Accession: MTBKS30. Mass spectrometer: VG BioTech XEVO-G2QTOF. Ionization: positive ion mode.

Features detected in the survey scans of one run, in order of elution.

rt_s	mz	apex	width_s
333	299.162	1.2e3	1
333	683.252	5.8e2	2
333	287.238	1.3e3	4
333	1166.432	1.0e3	1
333	305.249	8.9e2	2
333	548.197	7.0e2	1
333	1041.526	5.6e2	1
333	299.165	1.5e3	3
333	1184.473	1.1e3	1
333	705.363	8.7e2	1
333	1087.503	8.3e2	4
333	575.288	7.5e2	1
333	765.365	5.6e2	1
333	556.276	7.1e2	2
333	1124.532	6.4e2	1
333	450.237	8.8e2	3
333	301.218	8.5e2	5
333	1205.466	9.4e2	1
334	1192.450	6.2e2	1
334	682.251	1.5e3	3
334	1123.530	1.3e3	1
334	425.306	8.1e2	4
334	201.165	6.9e2	3
334	441.310	6.9e2	1
334	1106.497	7.1e2	1
334	618.265	5.6e2	4
334	1104.476	1.0e3	1
334	548.203	6.5e2	2
335	431.224	9.1e2	2
335	526.266	6.3e2	2
335	1184.447	7.8e2	2
335	423.298	6.2e2	1
335	1166.423	7.3e2	1
335	441.291	7.0e2	1
335	269.225	5.8e2	1
335	526.274	1.0e3	5
335	566.210	9.8e2	3
335	1103.515	8.0e2	1
335	1204.455	1.5e3	1
335	299.159	5.9e2	1
335	259.206	8.5e2	5
336	425.301	9.2e2	1
336	317.180	6.4e2	0
336	305.248	8.7e2	3
336	469.253	7.5e2	2
336	468.241	6.1e2	1
336	177.054	1.9e3	6
336	339.108	9.6e2	4
336	644.265	7.0e2	2
337	709.307	1.2e3	3
337	451.246	6.4e2	1
337	1122.486	6.1e2	1
337	710.316	5.5e2	2
337	709.324	7.8e2	1
337	504.271	1.1e3	0
337	551.229	8.2e2	2
337	652.240	5.9e2	2
337	301.216	1.1e3	1
337	407.293	8.9e2	3
337	548.268	7.8e2	1
338	305.249	6.4e2	1
338	594.244	8.3e2	3
338	175.147	7.1e2	4
338	182.123	5.7e2	1
338	466.188	5.7e2	1
338	1072.509	1.3e3	1
338	1202.459	6.6e2	1
338	592.289	6.2e2	2
338	454.264	6.6e2	1
338	709.292	5.8e2	1
338	553.175	5.6e2	1
339	492.244	1.0e3	2
339	451.243	7.0e2	1
339	1053.488	7.0e2	2
339	199.133	6.1e2	2
339	574.284	1.7e3	3
339	891.444	6.8e2	1
339	203.179	1.8e3	3
339	551.289	7.1e2	2
339	592.296	6.4e2	1
339	633.330	7.7e2	1
339	287.239	7.2e2	1
339	626.255	6.5e2	1
339	229.182	6.0e2	2
339	406.282	1.5e3	3
339	255.209	6.3e2	2
339	551.236	5.5e2	1
339	169.049	1.0e3	4
339	721.352	9.2e2	1
339	454.260	5.6e2	1
339	465.298	5.6e2	1
339	484.314	1.5e3	3
339	1236.593	6.6e2	1
339	571.199	6.3e2	1
339	373.110	6.0e2	3
339	367.128	6.0e2	1
339	221.191	6.0e2	2
339	501.310	5.8e2	1
339	285.222	5.7e2	4
339	1235.552	5.6e2	1
